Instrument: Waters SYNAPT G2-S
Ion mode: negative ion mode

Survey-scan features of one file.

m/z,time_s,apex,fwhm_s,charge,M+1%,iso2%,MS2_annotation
396.112,261,5.2e3,20,-,-,-,
259.028,261,3.7e3,12,-,-,-,
283.028,261,3.0e3,16,-,-,-,
481.243,261,2.3e3,28,-,-,-,
373.150,265,4.9e3,12,-,-,-,
455.191,265,4.7e3,15,-,-,-,
219.064,265,2.3e3,23,-,-,-,
441.137,265,1.9e3,23,-,-,-,
269.151,269,6.1e5,13,1,11,1,
495.223,269,1.5e5,17,1,22,-,
337.138,269,3.1e4,17,-,-,-,C14H22N2NaO6-
145.062,269,1.0e4,17,-,-,-,
405.124,269,3.8e3,17,-,-,-,
399.108,269,3.0e3,25,-,-,-,
389.144,269,2.0e3,28,-,-,-,
473.111,269,2.0e3,20,-,-,-,
345.155,273,2.9e5,16,1,14,-,C16H25O8-
541.264,273,2.3e4,16,1,29,-,
413.142,273,2.1e4,16,-,-,-,
485.165,273,1.0e4,12,-,-,-,
361.150,273,1.0e4,13,-,-,-,
333.206,273,5.3e3,25,1,31,-,
481.130,273,2.5e3,23,-,-,-,
375.165,273,1.6e3,40,1,16,-,
405.175,278,3.5e4,16,-,-,-,
327.109,278,5.2e3,12,1,19,-,
445.207,278,4.6e3,25,-,-,-,
385.186,278,4.4e3,16,1,24,-,
449.107,278,2.1e3,16,-,-,-,
201.023,281,6.1e3,21,-,-,-,C8H9O4S-
385.148,281,3.1e3,36,1,18,-,
203.129,281,3.1e3,25,-,-,-,
319.190,286,1.6e5,12,-,-,-,C19H27O4-
217.017,286,7.7e3,15,-,-,-,C8H9O5S-
349.201,286,2.5e3,28,-,-,-,
363.165,286,2.3e3,20,1,16,-,
269.138,286,1.9e3,15,-,-,-,
345.154,289,4.7e4,16,1,16,-,
509.237,289,2.7e4,25,1,27,-,
413.141,289,7.5e3,16,-,-,-,
577.224,289,6.4e3,23,-,-,-,
429.193,289,3.6e3,12,-,-,-,
389.089,293,2.6e4,12,-,-,-,
145.931,293,2.8e3,206,-,-,-,
247.058,298,6.1e3,31,-,-,-,
383.170,298,3.9e3,28,-,-,-,
329.069,298,2.9e3,12,-,-,-,
199.097,298,2.6e3,36,-,-,-,
513.232,301,4.7e3,20,1,29,-,
385.185,301,3.0e3,21,-,-,-,
399.129,301,2.4e3,16,-,-,-,
239.903,301,2.3e3,177,-,-,-,
425.180,306,2.2e4,16,-,-,-,
433.207,306,3.9e3,16,1,29,-,
193.035,306,2.3e3,16,-,-,-,
389.144,306,2.3e3,23,-,-,-,
243.123,309,1.1e4,16,1,16,-,
361.149,309,7.1e3,16,-,-,-,
265.105,309,6.6e3,16,-,-,-,
199.134,309,4.3e3,16,-,-,-,
229.017,309,4.1e3,16,-,-,-,
413.162,317,9.1e3,15,-,-,-,
437.108,321,1.3e4,16,-,-,-,
248.960,321,1.7e3,79,-,-,-,
509.237,326,1.4e4,15,-,-,-,
405.175,326,5.4e3,16,-,-,-,
174.956,326,4.6e3,101,-,-,-,
273.170,326,2.3e3,16,-,-,-,
199.098,329,8.6e3,16,1,12,-,
221.079,329,6.3e3,25,-,-,-,
193.050,329,3.5e3,21,-,-,-,
473.144,334,1.4e4,13,-,-,-,
495.125,334,3.2e3,13,-,-,-,
451.123,334,2.6e3,25,-,-,-,
541.264,334,2.3e3,28,-,-,-,
185.118,334,2.2e3,28,-,-,-,
217.017,334,1.8e3,12,-,-,-,
439.160,337,2.6e5,16,1,20,-,C21H27O10-
461.141,337,6.2e4,16,1,20,-,
421.112,337,1.8e3,16,-,-,-,
383.132,337,1.7e3,20,-,-,-,
384.147,342,1.6e4,12,1,28,9,
377.181,342,5.6e3,15,-,-,-,
400.142,342,5.3e3,20,1,41,9,
155.108,342,3.2e3,15,-,-,-,
449.201,342,2.2e3,15,-,-,-,
399.162,342,1.9e3,15,-,-,-,
381.118,342,1.6e3,28,-,-,-,
413.162,345,1.3e4,15,-,-,-,C20H29O7S-
475.217,345,1.6e3,62,-,-,-,
347.170,349,8.4e3,15,-,-,-,
433.112,349,1.9e3,24,-,-,-,
198.113,354,7.1e4,17,-,-,-,
305.100,354,8.8e3,20,-,-,-,
269.150,354,5.4e3,33,-,-,-,
383.170,354,3.6e3,20,-,-,-,
435.223,354,3.0e3,20,-,-,-,
265.106,354,1.8e3,20,-,-,-,
199.097,357,2.9e4,25,-,-,-,C10H15O4-
477.232,357,1.3e4,25,-,-,-,
443.173,357,8.5e3,32,-,-,-,
449.202,357,4.3e3,17,-,-,-,
499.214,357,3.2e3,37,-,-,-,
345.154,357,2.6e3,25,-,-,-,
409.148,357,1.6e3,33,-,-,-,
541.263,362,4.2e5,17,1,26,5,
445.206,362,4.1e4,17,-,-,-,
609.250,362,3.5e4,17,1,32,-,
495.222,362,3.5e4,17,1,24,-,
427.159,362,1.9e4,17,-,-,-,
517.204,362,8.4e3,17,-,-,-,
317.123,362,7.2e3,20,1,17,14,
361.150,362,6.2e3,24,-,-,-,
579.240,362,5.6e3,28,-,-,-,
385.110,362,4.2e3,20,-,-,-,
449.142,362,4.2e3,32,-,-,-,
443.191,362,4.0e3,28,-,-,-,
641.187,362,2.7e3,29,-,-,-,
269.175,362,2.0e3,17,-,-,-,
425.143,362,2.0e3,20,-,-,-,
493.206,362,1.8e3,28,-,-,-,
563.246,362,1.7e3,29,-,-,-,
503.191,365,2.4e5,17,-,-,-,
453.175,365,1.2e5,17,1,21,-,
439.159,365,3.7e4,13,-,-,-,
407.191,365,1.2e4,20,1,18,11,
201.113,365,8.4e3,17,-,-,-,
429.194,365,8.0e3,32,-,-,-,
431.227,365,6.9e3,20,-,-,-,
507.147,365,4.5e3,20,-,-,-,
461.140,365,3.1e3,20,-,-,-,
548.305,365,2.2e3,17,-,-,-,
403.159,365,1.7e3,28,-,-,-,
383.152,370,1.9e4,17,-,-,-,
537.232,370,1.3e4,20,-,-,-,
497.237,370,1.2e4,24,-,-,-,
431.191,370,9.9e3,15,1,18,-,
377.180,370,6.7e3,24,-,-,-,
389.217,370,3.4e3,15,-,-,-,
387.201,370,3.1e3,20,-,-,-,
505.206,370,3.1e3,20,-,-,-,
223.096,370,3.0e3,29,-,-,-,
381.138,370,2.2e3,25,-,-,-,
399.162,370,1.8e3,28,-,-,-,
320.151,370,1.8e3,20,-,-,-,
462.176,374,4.7e4,24,-,-,-,
505.264,374,1.2e4,17,-,-,-,
447.222,374,6.0e3,17,-,-,-,
577.224,374,4.8e3,17,1,30,-,
411.164,374,4.1e3,25,-,-,-,
253.144,374,2.6e3,20,-,-,-,
433.207,377,1.6e5,12,1,19,-,C20H33O10-
213.113,377,9.8e4,15,-,-,-,
525.269,377,5.9e4,12,1,27,-,
235.095,377,2.7e4,15,-,-,-,
455.189,377,2.7e4,17,1,22,-,
385.168,377,2.4e4,15,1,21,-,
357.100,377,1.8e4,12,-,-,-,
509.237,377,1.2e4,15,1,23,-,
425.180,377,7.1e3,15,-,-,-,
593.256,377,5.7e3,36,-,-,-,
303.083,377,2.9e3,24,-,-,-,
523.175,377,2.2e3,15,-,-,-,
405.175,377,2.1e3,32,-,-,-,
231.034,377,2.0e3,12,-,-,-,
246.075,377,1.9e3,29,-,-,-,
539.248,382,4.5e5,15,1,25,-,
387.165,382,5.3e4,17,1,16,-,
483.258,382,1.2e4,20,1,30,10,
523.252,382,9.2e3,13,1,31,-,
503.248,382,2.4e3,29,-,-,-,
281.138,382,2.4e3,32,-,-,-,
367.103,382,1.8e3,25,-,-,-,
481.243,386,3.9e5,22,1,23,-,C25H37O9-
352.085,386,1.7e5,17,1,15,-,C16H18NO6S-
453.175,386,7.9e4,13,1,21,-,
464.300,386,6.7e4,24,1,27,-,
272.128,386,4.8e4,17,1,16,-,
511.253,386,2.8e4,17,1,31,-,
437.180,386,1.8e4,17,-,-,-,
193.090,386,1.7e4,20,-,-,-,
165.092,386,1.3e4,17,-,-,-,
583.310,386,8.5e3,17,-,-,-,
411.201,386,8.0e3,17,1,23,-,
532.287,386,5.5e3,24,1,35,-,
257.139,386,5.3e3,13,-,-,-,
475.158,386,4.1e3,25,-,-,-,
469.169,386,3.7e3,20,-,-,-,
233.079,386,3.4e3,29,-,-,-,
273.170,386,2.1e3,17,-,-,-,
373.149,391,1.8e4,24,-,-,-,
477.211,391,5.3e3,20,-,-,-,
624.336,391,5.2e3,13,-,-,-,
497.237,391,3.8e3,22,-,-,-,
347.185,391,3.5e3,25,-,-,-,
474.176,391,3.2e3,37,-,-,-,
415.162,391,2.9e3,29,-,-,-,
527.284,391,2.8e3,45,-,-,-,
417.176,391,2.0e3,25,-,-,-,
162.023,391,1.8e3,33,-,-,-,
